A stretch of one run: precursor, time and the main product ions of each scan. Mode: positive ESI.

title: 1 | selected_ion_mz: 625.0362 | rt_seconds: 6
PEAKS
331.954 : 0.01
351.960 : 0.01
393.972 : 0.02
413.978 : 0.02
415.974 : 0.02
455.989 : 0.02
475.995 : 0.02
477.990 : 0.04
540.006 : 0.12
541.010 : 0.02
558.017 : 0.04
622.029 : 1.00
623.032 : 0.18

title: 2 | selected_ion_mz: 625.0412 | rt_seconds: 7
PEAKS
331.955 : 0.01
393.971 : 0.02
413.975 : 0.01
415.974 : 0.02
455.988 : 0.02
475.994 : 0.02
477.988 : 0.04
540.006 : 0.11
541.008 : 0.02
558.017 : 0.04
622.029 : 1.00
623.032 : 0.18

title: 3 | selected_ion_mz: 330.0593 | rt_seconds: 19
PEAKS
97.030 : 0.02
137.070 : 0.09
149.047 : 0.03
151.088 : 0.04
152.035 : 0.03
155.083 : 0.07
163.054 : 0.04
166.074 : 0.16
167.080 : 0.04
177.063 : 0.02
179.082 : 0.07
181.061 : 0.06
187.084 : 0.03
191.081 : 0.03
197.094 : 0.05
199.063 : 0.04
201.075 : 0.05
202.999 : 0.08
203.054 : 1.00
204.056 : 0.05
215.103 : 0.06
217.082 : 0.05
221.092 : 0.04
225.088 : 0.03
227.109 : 0.03
233.092 : 0.05
239.103 : 0.04
251.104 : 0.10
267.138 : 0.02
269.113 : 0.06
271.132 : 0.09
287.122 : 0.09
297.145 : 0.06
315.156 : 0.22
328.142 : 0.03
330.060 : 0.05

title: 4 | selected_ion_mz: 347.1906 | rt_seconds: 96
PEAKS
97.033 : 0.04
123.044 : 1.00
124.050 : 0.07
137.059 : 0.09
145.050 : 0.05
161.062 : 0.03
165.055 : 0.22
189.056 : 0.04
222.111 : 0.14

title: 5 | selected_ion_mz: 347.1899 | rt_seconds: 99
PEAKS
85.028 : 0.04
97.030 : 0.04
112.113 : 0.03
123.044 : 1.00
124.048 : 0.07
136.062 : 0.03
137.059 : 0.07
145.053 : 0.03
147.048 : 0.03
165.056 : 0.20
166.063 : 0.03
189.056 : 0.03
222.111 : 0.16
293.189 : 0.07

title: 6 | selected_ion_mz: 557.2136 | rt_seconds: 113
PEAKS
130.068 : 0.05
158.098 : 0.66
159.099 : 0.12
188.073 : 0.15
189.075 : 0.07
214.087 : 0.51
215.092 : 0.05
231.114 : 1.00
232.119 : 0.14

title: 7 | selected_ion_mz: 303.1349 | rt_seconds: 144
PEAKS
166.083 : 0.04
181.077 : 0.05
195.091 : 1.00
196.094 : 0.11
206.088 : 0.04
207.091 : 0.17
221.108 : 0.05
224.095 : 0.05
225.106 : 0.06
241.104 : 0.04
267.114 : 0.07
271.046 : 0.13
285.124 : 0.41
303.134 : 0.04

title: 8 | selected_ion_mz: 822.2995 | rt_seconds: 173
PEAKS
142.091 : 0.07
145.031 : 0.17
160.098 : 0.07
177.055 : 1.00
178.059 : 0.18
321.099 : 0.10
339.111 : 0.09
498.188 : 0.05
822.301 : 0.09

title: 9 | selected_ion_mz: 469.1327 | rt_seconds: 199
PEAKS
120.081 : 0.05
127.042 : 0.05
166.087 : 0.05
218.067 : 0.06
246.116 : 0.04
264.117 : 0.07
292.121 : 0.12
310.127 : 0.10
317.085 : 0.35
318.089 : 0.04
436.157 : 0.07
454.176 : 0.05
469.130 : 1.00

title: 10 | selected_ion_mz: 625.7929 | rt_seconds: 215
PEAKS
85.030 : 0.02
97.029 : 0.01
115.040 : 0.02
127.039 : 0.03
145.051 : 0.04
163.063 : 0.02
289.943 : 0.02
291.941 : 0.02
331.956 : 0.02
351.958 : 0.01
393.973 : 0.04
413.977 : 0.04
415.972 : 0.02
430.330 : 0.02
455.988 : 0.03
456.992 : 0.02
475.997 : 0.04
476.995 : 0.02
477.989 : 0.05
478.993 : 0.03
535.761 : 0.17
536.261 : 0.10
536.766 : 0.03
540.008 : 0.11
541.009 : 0.09
558.021 : 0.05
559.019 : 0.04
592.384 : 0.16
593.389 : 0.05
616.788 : 0.27
617.288 : 0.20
617.789 : 0.07
618.291 : 0.02
622.029 : 0.58
623.031 : 1.00
624.033 : 0.17

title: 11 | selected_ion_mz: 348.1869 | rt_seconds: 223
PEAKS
112.111 : 0.05
120.081 : 0.04
123.044 : 0.54
128.985 : 0.05
129.144 : 0.07
143.002 : 0.05
165.059 : 0.09
201.007 : 0.04
202.108 : 0.09
219.015 : 0.05
222.112 : 0.38
223.116 : 0.06
293.187 : 0.13
303.051 : 1.00
304.055 : 0.10
340.999 : 0.11

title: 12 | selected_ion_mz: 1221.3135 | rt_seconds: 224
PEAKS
129.056 : 0.01
145.051 : 0.01
147.064 : 0.02
303.050 : 1.00
304.054 : 0.13
305.059 : 0.02
465.104 : 0.13
466.105 : 0.04
611.161 : 0.02
754.444 : 0.03
1048.516 : 0.01
1210.584 : 0.44
1211.579 : 0.08
1212.580 : 0.02

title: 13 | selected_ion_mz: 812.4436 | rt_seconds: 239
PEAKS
165.089 : 0.02
194.102 : 0.02
253.196 : 0.10
254.200 : 0.03
255.209 : 0.04
271.207 : 0.04
433.259 : 0.05
435.274 : 0.03
543.332 : 0.09
544.333 : 0.05
545.354 : 0.05
546.351 : 0.02
572.359 : 0.29
573.362 : 0.14
574.369 : 0.11
575.320 : 0.02
575.371 : 0.03
590.370 : 0.30
591.370 : 0.11
592.380 : 0.10
593.388 : 0.03
632.382 : 0.10
633.385 : 0.07
634.398 : 0.09
635.408 : 0.03
650.388 : 0.10
651.401 : 0.04
652.400 : 0.04
653.413 : 0.02
752.420 : 0.85
753.424 : 0.51
754.435 : 0.52
755.438 : 0.15
756.445 : 0.03
796.433 : 0.02
812.442 : 1.00

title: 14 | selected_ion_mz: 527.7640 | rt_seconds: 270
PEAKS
115.041 : 0.30
133.048 : 0.20
145.050 : 0.18
161.136 : 0.23
163.067 : 0.15
253.196 : 0.11
255.210 : 0.19
297.167 : 0.16
414.338 : 0.37
415.340 : 0.13
416.352 : 0.66
417.356 : 0.29
457.207 : 0.16
457.707 : 0.11
518.759 : 0.16
519.768 : 0.36
520.263 : 0.14
527.765 : 1.00

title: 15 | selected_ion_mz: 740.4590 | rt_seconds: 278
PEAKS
255.208 : 0.10
738.444 : 0.05
740.458 : 1.00

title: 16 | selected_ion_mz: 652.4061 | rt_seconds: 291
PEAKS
161.135 : 0.04
255.217 : 0.06
273.222 : 0.22
274.228 : 0.05
383.294 : 0.14
384.297 : 0.06
412.324 : 0.26
413.330 : 0.11
415.279 : 0.04
430.333 : 0.30
431.332 : 0.10
472.339 : 0.15
473.341 : 0.06
490.349 : 0.06
592.382 : 1.00
593.385 : 0.42
594.385 : 0.08
634.391 : 0.07
652.404 : 0.63

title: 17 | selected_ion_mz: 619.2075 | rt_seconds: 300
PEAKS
145.054 : 0.02
269.942 : 0.05
274.936 : 0.03
287.949 : 0.04
289.942 : 0.06
290.921 : 0.02
291.940 : 0.02
292.926 : 0.03
309.954 : 0.03
311.950 : 0.03
329.959 : 0.03
331.955 : 0.09
333.952 : 0.04
349.963 : 0.03
351.961 : 0.04
352.947 : 0.02
353.957 : 0.06
371.966 : 0.03
373.966 : 0.04
391.972 : 0.03
393.970 : 0.17
395.965 : 0.03
411.979 : 0.02
413.977 : 0.14
415.974 : 0.12
455.989 : 0.19
457.982 : 0.04
475.995 : 0.21
477.990 : 0.40
478.977 : 0.03
494.007 : 0.02
540.006 : 1.00
541.010 : 0.09
558.017 : 0.34
559.016 : 0.02
602.021 : 0.03

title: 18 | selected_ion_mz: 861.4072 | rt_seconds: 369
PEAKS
262.223 : 0.03
439.191 : 0.04
861.406 : 1.00

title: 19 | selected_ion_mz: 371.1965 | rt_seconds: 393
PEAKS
195.099 : 0.06
209.118 : 0.10
294.246 : 0.10
335.221 : 1.00
336.222 : 0.12
351.184 : 0.11

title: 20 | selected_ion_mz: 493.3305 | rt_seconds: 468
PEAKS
493.329 : 1.00

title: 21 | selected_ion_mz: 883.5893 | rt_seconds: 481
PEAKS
365.196 : 0.04
366.197 : 0.01
425.215 : 1.00
426.219 : 0.26
427.220 : 0.03
481.366 : 0.49
482.370 : 0.16
483.371 : 0.03

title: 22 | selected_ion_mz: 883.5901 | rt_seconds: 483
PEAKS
365.195 : 0.04
425.215 : 1.00
426.216 : 0.22
427.214 : 0.03
481.367 : 0.52
482.369 : 0.20
483.375 : 0.03

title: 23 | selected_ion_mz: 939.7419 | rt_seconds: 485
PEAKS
477.335 : 0.76
478.337 : 0.23
479.342 : 0.05
481.366 : 1.00
482.371 : 0.32
483.380 : 0.24
484.380 : 0.06

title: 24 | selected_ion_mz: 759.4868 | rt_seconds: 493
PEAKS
184.074 : 0.19
481.365 : 0.05
757.392 : 0.05
759.489 : 1.00

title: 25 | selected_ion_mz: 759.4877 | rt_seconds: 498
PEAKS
184.075 : 0.31
759.489 : 1.00

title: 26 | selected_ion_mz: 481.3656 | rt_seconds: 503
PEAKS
479.343 : 0.13
481.366 : 1.00

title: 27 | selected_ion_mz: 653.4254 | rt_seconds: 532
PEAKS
650.410 : 0.10
650.925 : 0.07
651.425 : 0.04
651.494 : 0.10
653.423 : 1.00

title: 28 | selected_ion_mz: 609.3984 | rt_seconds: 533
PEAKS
606.388 : 0.02
609.398 : 1.00

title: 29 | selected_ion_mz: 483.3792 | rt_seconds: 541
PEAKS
481.262 : 0.04
481.351 : 1.00
483.376 : 0.25

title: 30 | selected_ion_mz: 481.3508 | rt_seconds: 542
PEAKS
481.351 : 1.00

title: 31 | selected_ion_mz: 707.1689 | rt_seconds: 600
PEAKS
355.075 : 0.05
707.169 : 1.00

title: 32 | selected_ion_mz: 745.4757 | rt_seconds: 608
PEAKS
148.997 : 0.24
195.005 : 0.07
301.216 : 0.08
325.209 : 0.05
443.255 : 0.05
465.230 : 0.06
467.251 : 0.14
489.246 : 0.13
490.244 : 0.05
600.514 : 0.05
601.515 : 0.14
602.519 : 0.05
621.489 : 0.06
742.489 : 0.10
742.994 : 0.08
743.453 : 0.06
745.474 : 1.00

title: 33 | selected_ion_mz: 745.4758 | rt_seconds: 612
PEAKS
148.996 : 0.12
170.980 : 0.07
195.004 : 0.06
301.208 : 0.07
325.211 : 0.07
465.235 : 0.11
467.252 : 0.10
489.237 : 0.09
601.513 : 0.09
622.484 : 0.06
742.483 : 0.08
742.996 : 0.05
743.458 : 0.13
745.474 : 1.00

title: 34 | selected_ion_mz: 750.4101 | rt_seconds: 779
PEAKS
216.922 : 0.04
226.948 : 0.06
317.878 : 0.05
368.954 : 0.08
709.382 : 1.00
710.382 : 0.46
711.378 : 0.34
712.381 : 0.13
747.485 : 0.07

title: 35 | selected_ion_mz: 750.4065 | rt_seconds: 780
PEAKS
87.977 : 0.03
148.999 : 0.03
195.971 : 0.03
216.926 : 0.04
226.954 : 0.06
317.881 : 0.03
468.257 : 0.03
623.499 : 0.03
709.381 : 1.00
710.383 : 0.36
711.382 : 0.37
712.385 : 0.22
713.380 : 0.03
747.476 : 0.03

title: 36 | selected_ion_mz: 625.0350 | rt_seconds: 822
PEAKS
331.955 : 0.01
393.971 : 0.02
413.977 : 0.01
415.972 : 0.02
455.986 : 0.02
475.994 : 0.03
477.989 : 0.04
540.006 : 0.12
541.009 : 0.01
558.017 : 0.04
622.029 : 1.00
623.032 : 0.18

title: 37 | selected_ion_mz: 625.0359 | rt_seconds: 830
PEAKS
331.955 : 0.01
351.960 : 0.01
393.971 : 0.03
413.977 : 0.02
415.973 : 0.02
455.988 : 0.02
475.994 : 0.02
477.990 : 0.05
540.006 : 0.11
541.008 : 0.02
558.017 : 0.04
622.029 : 1.00
623.032 : 0.18

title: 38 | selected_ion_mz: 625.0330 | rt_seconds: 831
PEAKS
331.954 : 0.01
393.972 : 0.02
413.978 : 0.02
415.973 : 0.02
455.989 : 0.02
475.994 : 0.02
477.990 : 0.04
540.006 : 0.11
541.009 : 0.01
558.017 : 0.04
622.029 : 1.00
623.032 : 0.18

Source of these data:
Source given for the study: food metagenome
Mass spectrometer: maXis
Method: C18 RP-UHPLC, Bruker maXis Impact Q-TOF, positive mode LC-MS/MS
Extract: ethanol
Material: food and beverage
Project: Global Foodomics dataset 3500
